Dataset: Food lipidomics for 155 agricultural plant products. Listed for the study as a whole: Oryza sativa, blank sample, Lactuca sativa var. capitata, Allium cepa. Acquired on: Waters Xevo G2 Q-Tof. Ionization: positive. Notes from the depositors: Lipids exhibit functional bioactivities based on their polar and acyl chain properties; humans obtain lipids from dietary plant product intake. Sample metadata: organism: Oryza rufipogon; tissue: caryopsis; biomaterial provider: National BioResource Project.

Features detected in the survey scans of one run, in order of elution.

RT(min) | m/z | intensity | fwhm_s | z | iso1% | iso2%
0.05 | 187.0978 | 8.7e2 | 8 | - | - | -
0.05 | 199.0934 | 5.9e2 | 1 | - | - | -
0.06 | 229.1379 | 7.7e2 | 2 | - | - | -
0.07 | 225.1396 | 7.2e2 | 1 | - | - | -
0.07 | 123.1175 | 6.2e2 | 2 | - | - | -
0.07 | 199.1022 | 5.9e2 | 1 | - | - | -
0.07 | 229.1031 | 9.0e2 | 3 | - | - | -
0.07 | 237.1882 | 6.3e2 | 1 | - | - | -
0.07 | 201.1136 | 1.0e3 | 1 | - | - | -
0.07 | 227.1999 | 7.8e2 | 2 | - | - | -
0.07 | 171.0677 | 6.5e2 | 2 | - | - | -
0.07 | 183.1397 | 6.2e2 | 2 | - | - | -
0.08 | 214.1165 | 8.9e2 | 2 | - | - | -
0.08 | 244.1583 | 8.8e2 | 2 | - | - | -
0.08 | 218.1412 | 8.2e2 | 2 | - | - | -
0.08 | 199.1738 | 6.5e2 | 1 | - | - | -
0.09 | 271.1510 | 9.4e2 | 2 | - | - | -
0.09 | 243.1198 | 8.9e2 | 4 | - | - | -
0.09 | 211.0939 | 7.5e2 | 2 | - | - | -
0.09 | 262.1630 | 6.8e2 | 2 | - | - | -
0.09 | 283.1812 | 9.8e2 | 2 | - | - | -
0.09 | 215.1265 | 8.9e2 | 4 | - | - | -
0.10 | 272.1404 | 6.8e2 | 2 | - | - | -
0.10 | 141.0945 | 6.2e2 | 3 | - | - | -
0.10 | 209.1232 | 1.1e3 | 1 | - | - | -
0.10 | 201.1116 | 1.1e3 | 5 | - | - | -
0.10 | 185.0758 | 7.7e2 | 2 | - | - | -
0.10 | 215.1660 | 7.1e2 | 3 | - | - | -
0.10 | 169.1195 | 7.1e2 | 2 | - | - | -
0.10 | 293.1700 | 5.9e2 | 3 | - | - | -
0.10 | 253.1794 | 1.2e3 | 2 | - | - | -
0.10 | 276.1449 | 6.7e2 | 3 | - | - | -
0.11 | 179.1058 | 8.7e2 | 3 | - | - | -
0.11 | 269.1750 | 6.5e2 | 4 | - | - | -
0.11 | 213.1500 | 8.9e2 | 5 | - | - | -
0.11 | 269.1354 | 6.9e2 | 3 | - | - | -
0.11 | 167.0707 | 6.2e2 | 4 | - | - | -
0.12 | 144.9671 | 6.7e2 | 2 | - | - | -
0.12 | 193.1496 | 5.9e2 | 2 | - | - | -
0.12 | 197.1519 | 6.8e2 | 4 | - | - | -
0.12 | 165.0895 | 5.9e2 | 6 | - | - | -
0.13 | 269.1403 | 1.1e3 | 3 | - | - | -
0.13 | 225.1136 | 8.1e2 | 4 | - | - | -
0.13 | 227.2021 | 6.7e2 | 2 | - | - | -
0.13 | 225.1472 | 6.7e2 | 5 | - | - | -
0.13 | 173.1126 | 6.7e2 | 2 | - | - | -
0.13 | 157.0839 | 8.8e2 | 3 | - | - | -
0.13 | 253.1392 | 7.6e2 | 2 | - | - | -
0.13 | 153.0894 | 6.1e2 | 2 | - | - | -
0.13 | 285.1680 | 8.2e2 | 3 | - | - | -
0.13 | 171.1532 | 6.6e2 | 1 | - | - | -
0.14 | 288.1816 | 9.7e2 | 2 | - | - | -
0.14 | 271.1557 | 8.7e2 | 4 | - | - | -
0.14 | 297.1702 | 7.9e2 | 3 | - | - | -
0.14 | 119.0889 | 7.8e2 | 3 | - | - | -
0.14 | 272.1510 | 6.6e2 | 2 | - | - | -
0.14 | 255.1571 | 1.2e3 | 6 | - | - | -
0.14 | 241.1403 | 1.0e3 | 5 | - | - | -
0.14 | 255.1930 | 6.1e2 | 3 | - | - | -
0.15 | 171.0993 | 8.7e2 | 2 | - | - | -
0.15 | 253.1422 | 8.4e2 | 4 | - | - | -
0.15 | 260.1501 | 1.5e3 | 6 | - | - | -
0.15 | 391.2873 | 7.4e2 | 5 | - | - | -
0.15 | 188.0929 | 6.9e2 | 1 | - | - | -
0.15 | 227.1997 | 6.1e2 | 2 | - | - | -
0.15 | 251.1296 | 6.0e2 | 6 | - | - | -
0.16 | 276.1458 | 1.3e3 | 1 | - | - | -
0.16 | 195.1385 | 1.0e3 | 4 | - | - | -
0.16 | 251.1868 | 9.8e2 | 4 | - | - | -
0.16 | 229.1059 | 9.4e2 | 1 | - | - | -
0.16 | 274.1591 | 6.0e2 | 4 | - | - | -
0.16 | 199.1000 | 8.4e2 | 2 | - | - | -
0.17 | 185.0820 | 6.7e2 | 4 | - | - | -
0.17 | 187.1308 | 5.9e2 | 4 | - | - | -
0.17 | 267.1588 | 6.0e2 | 5 | - | - | -
0.18 | 311.1836 | 6.7e2 | 4 | - | - | -
0.18 | 139.0499 | 1.1e3 | 9 | - | - | -
0.18 | 239.1567 | 7.4e2 | 1 | - | - | -
0.19 | 199.0965 | 1.0e3 | 2 | - | - | -
0.19 | 115.0771 | 7.6e2 | 2 | - | - | -
0.19 | 251.1862 | 8.1e2 | 2 | - | - | -
0.19 | 170.0897 | 7.4e2 | 2 | - | - | -
0.20 | 262.1621 | 8.1e2 | 4 | - | - | -
0.20 | 258.1429 | 7.1e2 | 2 | - | - | -
0.20 | 237.1508 | 6.2e2 | 3 | - | - | -
0.21 | 244.1535 | 1.1e3 | 2 | - | - | -
0.21 | 257.1387 | 7.5e2 | 4 | - | - | -
0.23 | 325.1975 | 6.1e2 | 5 | - | - | -
0.24 | 293.1392 | 1.8e3 | 3 | - | - | -
0.24 | 203.0570 | 1.2e3 | 3 | - | - | -
0.24 | 288.1810 | 1.2e3 | 11 | - | - | -
0.24 | 295.1533 | 1.2e3 | 8 | - | - | -
0.24 | 237.1450 | 1.1e3 | 6 | - | - | -
0.24 | 360.1462 | 9.6e2 | 5 | - | - | -
0.24 | 179.1084 | 9.3e2 | 5 | - | - | -
0.24 | 239.1614 | 8.7e2 | 3 | - | - | -
0.24 | 297.2434 | 7.1e2 | 5 | - | - | -
0.24 | 283.1171 | 7.0e2 | 6 | - | - | -
0.25 | 255.1155 | 1.3e3 | 2 | - | - | -
0.25 | 309.1265 | 1.3e3 | 5 | - | - | -
0.25 | 281.1401 | 1.2e3 | 3 | - | - | -
0.25 | 227.2020 | 9.8e2 | 7 | - | - | -
0.25 | 209.0767 | 9.6e2 | 6 | - | - | -
0.25 | 302.1980 | 7.9e2 | 4 | - | - | -
0.25 | 285.1704 | 7.3e2 | 4 | - | - | -
0.25 | 253.1796 | 7.3e2 | 11 | - | - | -
0.25 | 256.1588 | 6.4e2 | 3 | - | - | -
0.25 | 271.1921 | 6.1e2 | 12 | - | - | -
0.26 | 269.1373 | 1.8e3 | 4 | 1 | 20 | -
0.26 | 311.1470 | 1.8e3 | 3 | - | - | -
0.26 | 239.1253 | 1.5e3 | 8 | - | - | -
0.26 | 223.0950 | 1.4e3 | 6 | - | - | -
0.26 | 249.1131 | 1.2e3 | 5 | - | - | -
0.26 | 241.1443 | 1.1e3 | 13 | - | - | -
0.26 | 283.1527 | 1.0e3 | 3 | - | - | -
0.26 | 171.0980 | 9.3e2 | 10 | - | - | -
0.26 | 225.1490 | 8.8e2 | 9 | - | - | -
0.26 | 281.0992 | 8.4e2 | 5 | - | - | -
0.26 | 253.1043 | 8.2e2 | 4 | - | - | -
0.26 | 309.1676 | 8.1e2 | 5 | - | - | -
0.26 | 181.1239 | 7.0e2 | 11 | - | - | -
0.26 | 227.0810 | 7.0e2 | 3 | - | - | -
0.26 | 156.1115 | 6.9e2 | 3 | - | - | -
0.26 | 868.2305 | 6.9e2 | 9 | - | - | -
0.26 | 291.1577 | 6.2e2 | 2 | - | - | -
0.26 | 323.1851 | 6.1e2 | 4 | - | - | -
0.26 | 249.1467 | 5.9e2 | 3 | - | - | -
0.27 | 209.1165 | 1.6e3 | 8 | - | - | -
0.27 | 107.0713 | 1.5e3 | 4 | - | - | -
0.27 | 181.0869 | 1.3e3 | 7 | - | - | -
0.27 | 195.1010 | 1.2e3 | 11 | - | - | -
0.27 | 251.1643 | 1.2e3 | 3 | - | - | -
0.27 | 227.1633 | 1.1e3 | 10 | - | - | -
0.27 | 269.2067 | 9.7e2 | 5 | - | - | -
0.27 | 134.1179 | 9.4e2 | 5 | - | - | -
0.27 | 223.1322 | 9.3e2 | 11 | - | - | -
0.27 | 239.0892 | 7.2e2 | 4 | - | - | -
0.27 | 197.1549 | 6.9e2 | 4 | - | - | -
0.27 | 229.1063 | 6.1e2 | 11 | - | - | -
0.28 | 167.1082 | 1.4e3 | 17 | - | - | -
0.28 | 133.0865 | 1.3e3 | 3 | - | - | -
0.28 | 141.0909 | 1.3e3 | 6 | - | - | -
0.28 | 188.0700 | 1.2e3 | 4 | - | - | -
0.28 | 137.0967 | 9.6e2 | 9 | - | - | -
0.28 | 129.0999 | 9.1e2 | 8 | - | - | -
0.28 | 172.1342 | 8.8e2 | 6 | - | - | -
0.28 | 302.1509 | 8.0e2 | 5 | - | - | -
0.28 | 271.1483 | 5.9e2 | 3 | - | - | -
0.29 | 117.0913 | 1.8e3 | 6 | - | - | -
0.29 | 211.0970 | 1.7e3 | 8 | - | - | -
0.29 | 197.0787 | 6.9e2 | 8 | - | - | -
0.29 | 194.1154 | 6.5e2 | 8 | - | - | -
0.30 | 205.0962 | 1.8e3 | 5 | - | - | -
0.30 | 213.1120 | 1.5e3 | 22 | - | - | -
0.30 | 307.1778 | 8.0e2 | 8 | - | - | -
0.30 | 114.0921 | 7.8e2 | 5 | - | - | -
0.32 | 867.2131 | 1.8e3 | 6 | - | - | -
0.32 | 580.1582 | 1.6e3 | 4 | - | - | -
0.32 | 176.0700 | 7.2e2 | 5 | - | - | -
0.32 | 244.1617 | 6.0e2 | 6 | - | - | -
0.34 | 207.1590 | 1.6e3 | 3 | - | - | -
0.34 | 185.0790 | 8.8e2 | 9 | - | - | -
0.34 | 289.0671 | 8.6e2 | 7 | - | - | -
0.34 | 173.1168 | 8.6e2 | 8 | - | - | -
0.34 | 260.1523 | 7.1e2 | 4 | - | - | -
0.35 | 229.1443 | 1.6e3 | 15 | - | - | -
0.35 | 190.9582 | 1.3e3 | 9 | - | - | -
0.35 | 183.1380 | 8.6e2 | 9 | - | - | -
0.35 | 209.1517 | 6.8e2 | 6 | - | - | -
0.35 | 203.0917 | 6.7e2 | 4 | - | - | -
0.36 | 147.9354 | 8.5e2 | 4 | - | - | -
0.36 | 288.1765 | 7.7e2 | 9 | - | - | -
0.36 | 225.1452 | 6.5e2 | 7 | - | - | -
0.37 | 169.1215 | 9.6e2 | 4 | - | - | -
0.37 | 275.1993 | 7.1e2 | 6 | - | - | -
0.37 | 271.1555 | 7.0e2 | 5 | - | - | -
0.38 | 209.1196 | 1.1e3 | 8 | - | - | -
0.38 | 214.1815 | 7.9e2 | 7 | - | - | -
0.38 | 212.1317 | 6.6e2 | 2 | - | - | -
0.39 | 101.0574 | 1.1e3 | 3 | - | - | -
0.39 | 261.1472 | 9.8e2 | 5 | - | - | -
0.39 | 248.1518 | 9.3e2 | 3 | - | - | -
0.39 | 487.1334 | 6.4e2 | 4 | - | - | -
0.40 | 197.1570 | 8.3e2 | 6 | - | - | -
0.40 | 207.1749 | 6.5e2 | 3 | - | - | -
0.41 | 226.1822 | 1.7e3 | 4 | - | - | -
0.41 | 239.1648 | 9.5e2 | 8 | - | - | -
0.41 | 391.2832 | 9.2e2 | 2 | - | - | -
0.41 | 269.1755 | 9.2e2 | 4 | - | - | -
0.41 | 253.1821 | 7.2e2 | 10 | - | - | -
0.41 | 295.1881 | 7.1e2 | 6 | - | - | -
0.42 | 260.1486 | 1.2e3 | 6 | - | - | -
0.42 | 295.2215 | 1.1e3 | 5 | - | - | -
0.42 | 272.1566 | 9.6e2 | 3 | - | - | -
0.42 | 285.1722 | 6.9e2 | 4 | - | - | -
0.43 | 195.1374 | 1.7e3 | 7 | - | - | -
0.43 | 253.1451 | 1.1e3 | 5 | - | - | -
0.43 | 181.1226 | 1.1e3 | 8 | - | - | -
0.43 | 348.2744 | 1.0e3 | 7 | - | - | -
0.43 | 265.1743 | 8.7e2 | 3 | - | - | -
0.43 | 223.0942 | 8.7e2 | 3 | - | - | -
0.43 | 127.0761 | 8.4e2 | 12 | - | - | -
0.43 | 188.1995 | 8.0e2 | 4 | - | - | -
0.43 | 288.1825 | 7.6e2 | 2 | - | - | -
0.44 | 149.9307 | 1.6e3 | 15 | - | - | -
0.44 | 271.1426 | 7.5e2 | 1 | - | - | -
0.44 | 143.0697 | 6.0e2 | 4 | - | - | -
0.44 | 167.0724 | 6.0e2 | 5 | - | - | -
0.44 | 209.1160 | 1.3e3 | 5 | - | - | -
0.44 | 139.0760 | 8.5e2 | 14 | - | - | -
0.45 | 293.2051 | 7.6e2 | 4 | - | - | -
0.45 | 267.1211 | 7.6e2 | 2 | - | - | -
0.45 | 211.1715 | 6.2e2 | 2 | - | - | -
0.45 | 129.0956 | 6.2e2 | 3 | - | - | -
0.45 | 244.1874 | 1.4e3 | 3 | - | - | -
0.45 | 223.1295 | 9.1e2 | 5 | - | - | -
0.45 | 169.1241 | 7.8e2 | 2 | - | - | -
0.45 | 276.1367 | 6.3e2 | 3 | - | - | -
0.45 | 113.0596 | 8.1e2 | 3 | - | - | -
0.45 | 109.0984 | 6.1e2 | 2 | - | - | -
0.46 | 177.0551 | 1.9e3 | 5 | - | - | -
0.46 | 201.1124 | 1.3e3 | 6 | - | - | -
0.46 | 288.1757 | 8.7e2 | 3 | - | - | -
0.46 | 256.1590 | 7.9e2 | 2 | - | - | -
0.46 | 241.1469 | 7.8e2 | 2 | - | - | -
0.46 | 134.1186 | 6.6e2 | 3 | - | - | -
0.46 | 199.0961 | 6.4e2 | 4 | - | - | -
0.46 | 188.2024 | 1.0e3 | 1 | - | - | -
0.46 | 269.2461 | 9.4e2 | 6 | - | - | -
0.46 | 391.2851 | 9.4e2 | 2 | - | - | -
0.46 | 262.1637 | 9.3e2 | 3 | - | - | -
0.46 | 243.1217 | 6.9e2 | 5 | - | - | -
0.46 | 285.1707 | 6.3e2 | 2 | - | - | -
0.46 | 255.1939 | 6.2e2 | 6 | - | - | -
0.47 | 188.9571 | 1.8e3 | 4 | - | - | -
0.47 | 229.1982 | 1.2e3 | 4 | - | - | -
0.47 | 187.0977 | 5.9e2 | 3 | - | - | -
0.47 | 223.1693 | 1.2e3 | 8 | - | - | -
0.47 | 226.1832 | 7.4e2 | 2 | - | - | -
0.47 | 250.1791 | 5.9e2 | 6 | - | - | -
0.48 | 199.1783 | 1.5e3 | 3 | - | - | -
0.48 | 139.0502 | 8.9e2 | 13 | - | - | -
0.48 | 335.2199 | 1.6e3 | 6 | - | - | -
0.48 | 246.1714 | 1.3e3 | 15 | - | - | -
0.48 | 241.1426 | 9.6e2 | 1 | - | - | -
0.48 | 193.1240 | 9.3e2 | 3 | - | - | -
0.48 | 235.1703 | 7.3e2 | 2 | - | - | -
0.48 | 317.2061 | 6.6e2 | 4 | - | - | -
0.48 | 391.2769 | 5.9e2 | 1 | - | - | -
0.49 | 244.1553 | 1.2e3 | 5 | - | - | -
0.49 | 171.1024 | 1.1e3 | 19 | - | - | -
0.49 | 353.2290 | 9.4e2 | 3 | - | - | -
0.49 | 193.1403 | 6.7e2 | 3 | - | - | -
0.49 | 283.1559 | 5.9e2 | 2 | - | - | -
0.49 | 181.1190 | 1.4e3 | 3 | - | - | -
0.49 | 317.2137 | 1.0e3 | 5 | - | - | -
0.49 | 227.1982 | 6.6e2 | 6 | - | - | -
0.49 | 199.1344 | 6.2e2 | 4 | - | - | -
0.49 | 291.1946 | 6.2e2 | 2 | - | - | -
0.49 | 251.1837 | 8.1e2 | 4 | - | - | -
0.49 | 129.1011 | 7.5e2 | 3 | - | - | -
0.49 | 258.1314 | 6.7e2 | 3 | - | - | -
0.50 | 271.1535 | 9.7e2 | 2 | - | - | -
0.50 | 209.1190 | 9.5e2 | 2 | - | - | -
0.50 | 223.1344 | 1.0e3 | 2 | - | - | -
0.50 | 241.1500 | 6.5e2 | 2 | - | - | -
0.51 | 195.1366 | 1.4e3 | 3 | - | - | -
0.51 | 197.1533 | 8.9e2 | 13 | - | - | -
0.52 | 209.1162 | 1.3e3 | 6 | - | - | -
0.52 | 262.1582 | 1.2e3 | 3 | - | - | -
0.52 | 318.1854 | 9.9e2 | 3 | - | - | -
0.52 | 276.1505 | 6.0e2 | 4 | - | - | -
0.52 | 201.1099 | 9.6e2 | 2 | - | - | -
0.52 | 269.2462 | 7.9e2 | 2 | - | - | -
0.53 | 267.1430 | 1.1e3 | 3 | - | - | -
0.53 | 225.1096 | 8.9e2 | 2 | - | - | -
0.53 | 195.1181 | 8.9e2 | 2 | - | - | -
0.53 | 239.1630 | 8.2e2 | 5 | - | - | -
0.53 | 333.2073 | 7.3e2 | 4 | - | - | -
0.53 | 237.1434 | 6.7e2 | 4 | - | - | -
0.53 | 227.2032 | 8.4e2 | 2 | - | - | -
0.53 | 167.0700 | 7.2e2 | 3 | - | - | -
0.53 | 139.0492 | 7.1e2 | 2 | - | - | -
0.53 | 291.1978 | 6.0e2 | 4 | - | - | -
0.53 | 125.0957 | 5.9e2 | 3 | - | - | -
0.54 | 274.1605 | 1.2e3 | 5 | - | - | -
0.54 | 157.0877 | 1.2e3 | 3 | - | - | -
0.54 | 302.2010 | 7.0e2 | 3 | - | - | -
0.54 | 179.1062 | 1.0e3 | 4 | - | - | -
0.54 | 245.1388 | 9.2e2 | 2 | - | - | -
0.54 | 171.1521 | 7.3e2 | 3 | - | - | -
0.54 | 258.1699 | 6.0e2 | 4 | - | - | -
0.54 | 165.0934 | 5.9e2 | 8 | - | - | -
0.55 | 151.0921 | 1.2e3 | 2 | - | - | -
0.55 | 215.1278 | 1.2e3 | 2 | - | - | -
0.55 | 223.1660 | 9.1e2 | 2 | - | - | -
0.55 | 139.0760 | 8.8e2 | 6 | - | - | -
0.56 | 255.1588 | 1.3e3 | 3 | - | - | -
0.56 | 187.1284 | 6.8e2 | 6 | - | - | -
0.56 | 151.1138 | 6.7e2 | 2 | - | - | -
0.56 | 213.1106 | 1.4e3 | 4 | - | - | -
0.57 | 249.2033 | 1.4e3 | 3 | - | - | -
0.57 | 269.2502 | 1.0e3 | 3 | - | - | -
0.57 | 223.1305 | 7.8e2 | 2 | - | - | -
0.57 | 302.1878 | 9.7e2 | 1 | - | - | -
0.57 | 269.1731 | 9.7e2 | 5 | - | - | -
0.57 | 271.1553 | 7.2e2 | 2 | - | - | -
0.57 | 311.2205 | 6.0e2 | 7 | - | - | -
0.58 | 249.2069 | 1.4e3 | 6 | - | - | -
0.58 | 243.1186 | 8.2e2 | 3 | - | - | -
0.58 | 237.1497 | 7.9e2 | 6 | - | - | -
0.58 | 225.1053 | 8.8e2 | 2 | - | - | -
0.58 | 150.0279 | 6.6e2 | 2 | - | - | -
0.58 | 121.1017 | 6.6e2 | 3 | - | - | -
0.58 | 255.1263 | 6.0e2 | 5 | - | - | -
0.59 | 151.1115 | 6.0e2 | 2 | - | - | -
0.59 | 255.2004 | 6.8e2 | 2 | - | - | -
0.59 | 249.1737 | 6.1e2 | 2 | - | - | -
0.59 | 267.1514 | 1.2e3 | 2 | - | - | -
0.59 | 182.1908 | 8.9e2 | 1 | - | - | -
0.59 | 244.1531 | 8.3e2 | 3 | - | - | -
0.59 | 283.1531 | 7.4e2 | 7 | - | - | -
0.59 | 181.0835 | 5.9e2 | 3 | - | - | -
0.60 | 153.0903 | 9.8e2 | 14 | - | - | -
0.60 | 227.2015 | 9.0e2 | 2 | - | - | -
0.60 | 311.1396 | 7.1e2 | 3 | - | - | -
0.60 | 141.0904 | 1.3e3 | 4 | - | - | -
0.60 | 318.1900 | 1.2e3 | 3 | - | - | -
0.60 | 255.1930 | 7.1e2 | 5 | - | - | -
0.61 | 293.2134 | 1.2e3 | 3 | - | - | -
0.61 | 197.1171 | 1.2e3 | 5 | - | - | -
0.61 | 229.1046 | 7.1e2 | 2 | - | - | -
0.61 | 276.1496 | 7.1e2 | 2 | - | - | -
0.61 | 267.1218 | 9.2e2 | 5 | - | - | -
0.62 | 249.2027 | 8.7e2 | 2 | - | - | -
0.62 | 391.2866 | 8.2e2 | 6 | - | - | -
0.62 | 257.1427 | 7.9e2 | 3 | - | - | -
0.62 | 115.0758 | 7.5e2 | 5 | - | - | -
0.62 | 235.1368 | 6.1e2 | 1 | - | - | -
0.62 | 190.9584 | 1.3e3 | 16 | - | - | -
0.62 | 147.9199 | 1.2e3 | 2 | - | - | -
0.62 | 269.1371 | 7.4e2 | 2 | - | - | -
0.62 | 196.9964 | 6.6e2 | 3 | - | - | -
0.62 | 275.2024 | 6.6e2 | 2 | - | - | -
0.63 | 205.0858 | 1.1e3 | 9 | - | - | -
0.63 | 225.1151 | 9.6e2 | 3 | - | - | -
0.63 | 243.1241 | 8.2e2 | 4 | - | - | -
0.64 | 167.1054 | 1.4e3 | 14 | - | - | -
0.64 | 129.1028 | 8.0e2 | 10 | - | - | -
0.64 | 283.1606 | 7.7e2 | 4 | - | - | -
0.64 | 237.1808 | 7.4e2 | 6 | - | - | -
0.64 | 302.1977 | 6.9e2 | 4 | - | - | -
0.64 | 256.1563 | 1.3e3 | 2 | - | - | -
0.64 | 215.1286 | 8.9e2 | 5 | - | - | -
0.64 | 288.1816 | 8.8e2 | 5 | - | - | -
0.64 | 262.1644 | 8.3e2 | 7 | - | - | -
0.64 | 271.1570 | 6.2e2 | 7 | - | - | -
0.64 | 283.1496 | 6.0e2 | 3 | - | - | -
0.65 | 195.1368 | 1.1e3 | 7 | - | - | -
0.65 | 185.1134 | 8.9e2 | 4 | - | - | -
0.65 | 293.2087 | 8.7e2 | 3 | - | - | -
0.65 | 213.1501 | 7.5e2 | 2 | - | - | -
0.65 | 297.2368 | 7.1e2 | 1 | - | - | -
0.65 | 241.1442 | 1.2e3 | 4 | - | - | -
0.65 | 179.1086 | 8.7e2 | 3 | - | - | -
0.65 | 317.2120 | 7.9e2 | 5 | - | - | -
0.65 | 151.1006 | 6.5e2 | 3 | - | - | -
0.66 | 181.1246 | 6.4e2 | 4 | - | - | -
0.66 | 223.1631 | 6.2e2 | 4 | - | - | -
0.67 | 188.9592 | 1.2e3 | 3 | - | - | -
0.67 | 274.1622 | 8.2e2 | 7 | - | - | -
0.67 | 237.1527 | 7.7e2 | 3 | - | - | -
0.67 | 269.2461 | 1.0e3 | 6 | - | - | -
0.67 | 215.1320 | 8.1e2 | 3 | - | - | -
0.67 | 199.0993 | 5.9e2 | 2 | - | - | -
0.68 | 285.1656 | 1.1e3 | 2 | - | - | -
0.68 | 153.0911 | 1.1e3 | 5 | - | - | -
0.68 | 223.1343 | 8.1e2 | 10 | - | - | -
0.68 | 271.1908 | 7.9e2 | 10 | - | - | -
0.68 | 274.2714 | 7.1e2 | 2 | - | - | -
0.68 | 260.1496 | 1.3e3 | 5 | - | - | -
0.68 | 251.1829 | 7.7e2 | 2 | - | - | -
0.68 | 169.1196 | 7.3e2 | 7 | - | - | -
0.68 | 391.2798 | 9.9e2 | 4 | - | - | -
0.68 | 187.0971 | 9.1e2 | 8 | - | - | -
0.68 | 272.1542 | 7.3e2 | 2 | - | - | -
0.69 | 213.1477 | 1.2e3 | 1 | - | - | -
0.69 | 171.1034 | 1.7e3 | 8 | - | - | -
0.69 | 241.1481 | 8.9e2 | 2 | - | - | -
0.69 | 185.0833 | 7.4e2 | 7 | - | - | -
0.69 | 330.2550 | 7.0e2 | 3 | - | - | -
0.69 | 293.2137 | 6.8e2 | 3 | - | - | -
0.70 | 239.1207 | 1.2e3 | 3 | - | - | -
0.70 | 288.1803 | 1.1e3 | 3 | - | - | -
0.70 | 227.1956 | 1.1e3 | 2 | - | - | -
0.70 | 255.1601 | 9.5e2 | 2 | - | - | -
0.70 | 243.1236 | 8.4e2 | 2 | - | - | -
0.70 | 269.1368 | 8.2e2 | 8 | - | - | -
0.70 | 319.2235 | 7.2e2 | 3 | - | - | -
0.70 | 195.1018 | 7.0e2 | 2 | - | - | -
